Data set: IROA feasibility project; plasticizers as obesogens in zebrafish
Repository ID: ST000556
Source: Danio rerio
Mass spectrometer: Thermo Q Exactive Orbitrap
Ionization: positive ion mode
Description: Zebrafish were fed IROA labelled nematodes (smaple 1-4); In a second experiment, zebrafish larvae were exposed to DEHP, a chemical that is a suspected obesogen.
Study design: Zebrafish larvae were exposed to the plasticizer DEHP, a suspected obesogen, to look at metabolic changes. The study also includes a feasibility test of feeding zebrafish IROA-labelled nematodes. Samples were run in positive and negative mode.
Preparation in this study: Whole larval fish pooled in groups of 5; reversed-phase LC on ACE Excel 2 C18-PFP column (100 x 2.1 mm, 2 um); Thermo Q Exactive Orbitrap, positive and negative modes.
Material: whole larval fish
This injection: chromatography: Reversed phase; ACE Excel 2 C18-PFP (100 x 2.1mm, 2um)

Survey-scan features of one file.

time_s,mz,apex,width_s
433,402.667,6.4e4,2
433,90.506,5.1e4,3
433,218.984,4.9e4,65
433,138.091,6.5e4,2
434,96.526,5.3e4,65
434,431.178,1.9e5,2
434,141.091,1.1e5,3
434,300.436,9.6e4,2
434,158.081,5.5e4,4
435,181.084,1.3e5,2
435,83.037,7.1e4,1
435,70.514,5.4e4,4
435,201.620,8.2e4,2
435,138.128,7.4e4,4
437,90.503,9.1e4,14
437,90.550,6.9e4,1
437,102.091,9.7e4,3
437,229.154,5.2e4,2
437,353.219,5.1e4,4
438,177.113,8.3e4,4
438,91.524,1.1e5,20
438,83.536,9.1e4,2
439,90.548,9.5e4,7
439,238.415,2.1e5,2
439,675.280,1.1e5,2
439,357.118,7.8e4,2
440,152.947,4.9e4,66
440,161.064,5.5e4,2
440,300.201,3.4e5,2
440,283.174,1.9e5,2
440,305.156,1.9e5,2
440,229.154,5.3e4,2
440,70.514,4.9e4,7
440,186.019,5.3e4,65
441,223.093,2.2e5,2
441,183.101,7.8e4,2
441,286.691,1.2e5,2
441,90.550,7.6e4,2
441,90.506,5.2e4,3
442,345.152,9.0e4,2
442,144.982,3.8e5,20
442,146.980,1.9e5,5
443,199.128,5.0e4,4
443,192.138,4.0e5,3
443,190.036,1.4e5,2
444,462.619,3.7e5,1
444,180.051,2.5e5,2
444,111.541,1.5e5,2
444,167.035,1.2e5,2
444,208.082,1.0e5,2
444,323.057,1.0e5,1
444,139.123,8.0e4,2
444,108.518,7.0e4,3
444,307.084,6.1e4,2
444,317.068,5.0e4,2
444,341.156,4.0e5,2
444,218.066,1.5e5,2
444,108.536,1.4e5,2
444,219.075,1.4e5,2
444,610.164,9.9e4,1
444,189.056,9.6e4,1
444,199.041,9.5e4,2
444,629.137,9.3e4,2
444,137.515,9.0e4,2
444,292.544,6.7e4,2
444,327.140,6.2e4,2
444,113.036,5.6e4,3
444,435.158,5.1e4,2
444,232.155,3.4e5,2
444,334.054,2.6e5,2
444,194.067,1.4e5,2
444,254.089,9.9e4,2
444,174.516,7.4e4,2
444,216.515,7.1e4,3
444,201.620,6.5e4,2
444,178.543,5.9e4,2
444,97.029,5.4e4,3
444,155.526,5.2e4,2
444,175.021,4.9e4,2
444,340.063,7.6e4,2
444,302.194,1.2e5,2
445,222.148,7.6e4,2
445,225.109,7.8e4,6
446,74.060,1.4e5,13
446,73.532,6.0e4,26
446,83.536,9.9e4,12
446,280.104,8.1e4,2
446,90.504,7.6e4,2
446,198.120,5.6e4,12
447,83.037,8.0e4,6
447,113.096,5.8e4,3
447,314.179,5.0e4,2
447,94.521,5.0e4,14
448,89.507,2.0e5,14
448,156.042,2.7e5,14
448,195.968,4.8e4,14
448,83.037,5.9e4,1
449,99.513,3.6e5,236
449,144.992,6.5e4,15
449,70.514,5.3e4,11
449,337.150,5.0e4,2
449,218.984,5.0e4,14
449,223.108,3.6e5,2
449,90.549,9.5e4,5
450,385.172,7.7e4,2
450,299.146,5.0e4,2
451,136.112,5.1e4,3
451,152.947,4.9e4,14
451,74.060,1.3e5,5
451,170.081,5.3e4,2
451,197.078,7.4e4,2
451,77.999,6.4e4,14
451,103.032,6.0e4,14
452,82.022,1.5e5,13
452,90.504,9.2e4,4
452,83.517,5.4e4,13
452,91.524,1.1e5,9
452,239.125,5.4e4,2
452,344.226,3.6e5,2
452,349.183,1.1e5,2
452,327.200,8.9e4,2
452,83.037,6.9e4,3
453,159.065,6.7e4,2
453,119.001,6.7e4,14
453,244.129,1.0e5,2
453,171.065,8.8e4,2
453,96.526,5.5e4,13
453,236.110,4.9e4,2
453,220.116,1.1e5,2
453,228.133,2.0e5,2
453,132.102,8.0e4,2
454,116.107,5.6e4,3
454,313.162,5.3e4,2
454,207.545,1.6e5,2
454,187.032,1.5e5,2
454,316.066,1.3e5,2
454,252.072,5.3e4,2
454,102.061,4.6e4,5
454,196.037,2.5e5,2
455,117.091,1.1e5,9
455,83.037,7.7e4,2
455,194.175,1.3e5,10
455,131.106,1.2e5,9
455,224.091,9.9e4,2
455,243.182,5.0e4,4
456,90.503,9.4e4,8
456,187.126,7.2e4,26
456,230.150,4.7e4,2
456,73.065,1.4e5,10
456,123.554,7.9e4,9
456,172.102,1.1e5,10
456,166.144,8.8e4,9
456,83.037,6.6e4,3
457,169.086,2.5e5,2
457,209.078,1.2e5,2
457,215.125,7.4e4,5
457,204.122,5.9e4,2
457,186.019,5.1e4,14
457,83.536,1.0e5,4
457,122.547,3.1e5,13
457,90.549,9.5e4,3
457,171.065,5.4e4,2
457,102.061,4.8e4,2
458,82.022,1.4e5,2
458,264.141,7.2e4,2
458,257.147,5.3e4,1
458,225.108,4.7e4,2
458,313.162,1.6e5,1
458,83.517,6.3e4,3
459,99.504,4.9e4,1
459,193.100,1.9e5,1
459,90.507,6.6e4,11
459,461.189,5.4e4,2
459,153.054,2.2e5,3
459,146.091,1.5e5,2
459,186.956,1.3e5,169
459,445.222,1.0e5,1
459,156.561,6.9e4,2
459,358.206,5.9e4,1
459,134.093,3.4e5,2
459,117.057,2.9e5,2
459,147.099,2.1e5,2
459,108.536,2.1e5,3
459,168.571,1.9e5,2
459,292.067,1.6e5,2
459,75.030,1.5e5,2
459,144.048,1.4e5,1
459,422.237,1.4e5,1
459,215.803,1.2e5,1
459,154.087,7.8e4,2
459,117.066,7.6e4,1
459,147.031,6.9e4,170
459,130.966,3.5e5,189
459,119.071,3.3e5,2
459,420.224,3.0e5,2
459,300.086,2.8e5,3
459,232.129,2.6e5,2
459,415.224,2.4e5,2
459,416.228,1.3e5,1
459,412.206,1.2e5,2
459,229.092,1.1e5,2
459,118.065,8.6e4,2
460,153.105,3.0e5,2
460,246.073,2.8e5,2
460,163.095,2.3e5,2
460,211.117,2.1e5,2
460,197.101,2.1e5,2
460,124.083,1.7e5,2
460,260.098,1.3e5,2
460,168.121,1.3e5,1
460,138.091,1.2e5,2
460,235.106,1.0e5,2
460,243.053,8.3e4,2
460,76.030,3.1e5,2
460,148.057,2.6e5,2
460,430.259,2.2e5,2
460,159.091,2.0e5,2
460,181.097,2.0e5,2
460,89.507,2.0e5,2
460,200.104,1.9e5,2
460,130.065,1.7e5,2
460,146.060,1.4e5,2
460,119.090,1.4e5,3
460,248.123,1.3e5,2
460,164.561,1.3e5,1
460,224.111,1.3e5,2
460,152.098,1.1e5,1
460,108.517,1.1e5,1
460,126.990,1.0e5,61
460,140.107,7.6e4,2
460,217.096,2.7e5,2
460,227.130,2.7e5,2
460,74.060,1.7e5,12
460,268.127,1.6e5,2
460,453.242,1.2e5,2
460,79.520,9.5e4,18
460,168.093,9.0e4,2
460,469.206,8.6e4,2
460,193.143,7.5e4,5
460,111.541,2.5e5,4
460,114.073,1.9e5,74
460,160.076,6.3e4,2
460,89.507,2.1e5,2
460,84.057,4.7e4,3
461,183.140,7.2e4,2
461,100.529,6.4e4,4
461,113.035,8.2e4,2
461,244.129,6.9e4,1
461,97.028,6.3e4,2
461,177.957,4.9e4,50
461,299.146,6.1e4,1
461,91.542,4.7e4,5
461,331.159,7.2e4,2
461,257.148,5.9e4,1
461,172.102,5.2e4,2
461,100.029,1.9e5,292
461,281.135,9.8e4,2
461,190.993,5.8e4,31
462,156.042,2.7e5,49
462,88.076,1.1e5,3
462,83.037,7.4e4,8
463,124.076,2.2e5,2
463,393.207,7.4e4,2
463,388.252,2.3e5,2
463,264.142,1.1e5,2
463,371.226,6.5e4,2
463,272.159,1.3e5,2
463,90.550,8.4e4,7
463,215.125,7.6e4,3
464,89.507,1.9e5,5
464,82.022,1.7e5,12
464,102.062,4.8e4,7
464,83.536,9.0e4,5
464,329.156,8.4e4,5
464,83.517,6.2e4,4
465,281.135,7.9e4,2
465,73.532,6.8e4,14
465,111.117,6.0e4,2
465,88.076,1.2e5,24
465,119.001,6.3e4,27
467,90.507,5.9e4,5
467,243.182,1.5e5,4
467,90.521,9.1e4,2
467,77.999,7.6e4,11
467,253.140,6.4e4,2
469,250.126,2.0e5,2
469,204.138,4.6e4,3
469,240.133,6.5e4,2
470,402.231,4.7e4,2
470,83.517,6.0e4,11
471,127.075,7.8e4,3
471,102.006,6.0e4,8
471,90.503,9.5e4,5
471,158.096,3.5e5,3
471,125.059,8.3e4,12
471,129.536,4.8e4,2
472,432.280,1.7e5,2
472,99.014,1.0e5,19
472,83.536,1.0e5,2
472,141.044,7.6e4,2
472,143.070,7.6e4,2
472,267.120,2.9e5,2
472,227.128,1.3e5,2
472,297.129,8.3e4,3
473,204.122,1.6e5,2
473,109.022,8.3e4,14
473,187.097,4.6e4,3
473,169.086,2.5e5,2
473,232.154,5.8e4,2
473,209.078,3.3e5,2
473,89.507,2.0e5,12
473,155.154,1.0e5,4
474,83.536,9.1e4,3
474,70.514,5.5e4,16
474,208.133,4.8e4,3
474,159.557,1.8e5,2
474,281.136,9.2e4,2
474,341.157,8.3e4,2
474,111.541,1.5e5,3
474,197.100,1.2e5,2
474,171.065,6.5e4,2
474,141.071,5.6e4,6
474,218.984,5.3e4,49
474,157.055,5.0e4,2
474,323.085,4.7e4,2
474,221.170,4.6e4,5
474,223.093,6.1e4,4
474,108.536,5.8e4,2
475,77.999,7.6e4,6
475,309.130,7.2e4,2
475,183.101,7.0e4,6
475,239.125,7.2e4,2
475,74.060,2.0e5,14
477,194.045,1.9e5,2
477,217.097,1.2e5,2
477,227.130,8.7e4,2
477,173.080,8.9e4,2
477,83.517,7.1e4,6
477,192.029,6.8e4,2
478,127.075,8.0e4,4
478,77.999,6.4e4,2
478,225.109,5.2e4,2
479,102.060,5.9e4,21
479,267.120,2.6e5,2
479,309.130,7.1e4,2
479,245.137,5.4e4,2
479,90.521,8.5e4,2
479,73.532,6.9e4,9
479,83.037,7.3e4,5
479,337.088,6.5e4,3
480,307.715,5.6e4,2
480,343.129,5.2e4,2
480,476.305,1.2e5,2
480,251.088,4.7e4,3
481,244.128,1.1e5,2
481,236.110,5.6e4,2
482,271.115,9.5e4,3
482,267.120,2.4e5,2
482,177.100,2.1e5,2
482,227.128,1.3e5,2
482,167.033,1.1e5,3
482,144.020,8.2e4,3
482,200.175,7.6e4,2
482,262.165,5.9e4,2
482,149.023,3.1e5,4
482,128.107,9.1e4,3
482,99.044,5.9e4,3
482,86.060,5.0e4,3
483,197.078,2.5e5,3
483,212.119,5.0e4,2
483,229.146,1.8e5,2
483,239.088,1.2e5,2
483,182.107,7.6e4,4
483,157.086,7.0e4,3
484,185.080,6.7e4,3
484,96.526,5.5e4,27
485,90.548,1.0e5,25
485,83.517,7.2e4,7
485,90.507,7.1e4,10
485,73.532,7.0e4,7
485,90.503,9.7e4,3
485,253.140,9.0e4,2
485,309.131,8.4e4,4
485,102.007,6.3e4,9
486,70.514,6.0e4,20
486,271.115,1.7e5,2
486,160.096,5.3e4,2
486,287.088,5.1e4,2
486,269.135,1.2e5,3
486,99.014,1.0e5,78
486,127.111,7.9e4,6
486,77.999,5.5e4,9
487,173.081,9.1e4,2
487,520.332,7.8e4,2
487,283.116,5.6e4,2
487,253.104,5.2e4,2
487,88.076,1.1e5,3
487,166.086,6.1e4,2
487,147.100,7.9e4,2
487,108.518,5.6e4,3
